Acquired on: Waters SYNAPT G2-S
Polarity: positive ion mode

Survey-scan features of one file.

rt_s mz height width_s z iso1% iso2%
720 787.4995 2.8e3 32 - - -
725 679.4337 3.3e3 37 - - -
725 681.4375 3.2e3 17 - - -
725 752.9764 2.6e3 17 - - -
725 745.9761 2.2e3 29 - - -
725 747.4973 2.0e3 24 - - -
725 668.4261 1.8e3 17 - - -
725 810.5299 1.8e3 29 - - -
729 731.4795 2.8e3 54 - - -
729 685.4368 2.7e3 25 - - -
729 716.3466 2.1e3 20 - - -
729 778.6926 1.9e3 24 - - -
732 797.5160 3.0e3 44 - - -
732 769.9894 1.7e3 34 - - -
732 754.4669 1.6e3 25 - - -
737 709.4532 3.2e3 25 - - -
737 740.4826 3.2e3 78 - - -
737 769.4770 2.2e3 49 - - -
737 778.4875 2.0e3 49 - - -
737 725.1250 1.6e3 34 - - -
741 731.4575 3.2e3 17 - - -
741 728.4668 2.2e3 29 - - -
746 781.5057 3.2e3 46 - - -
746 771.4895 2.9e3 58 - - -
746 799.5070 2.5e3 83 - - -
746 729.4746 2.3e3 51 - - -
746 757.4744 2.0e3 41 - - -
749 702.4486 2.6e3 83 - - -
749 751.9793 1.6e3 37 - - -
754 776.5019 3.3e3 75 - - -
754 709.4403 2.9e3 20 - - -
754 773.5062 2.8e3 37 - - -
754 782.4930 2.6e3 53 - - -
754 766.4795 2.5e3 49 - - -
754 787.5152 2.5e3 41 - - -
754 808.5153 2.0e3 49 - - -
754 743.4914 1.8e3 37 - - -
754 765.9935 1.7e3 44 - - -
758 792.5117 3.0e3 49 - - -
758 760.4950 2.8e3 58 - - -
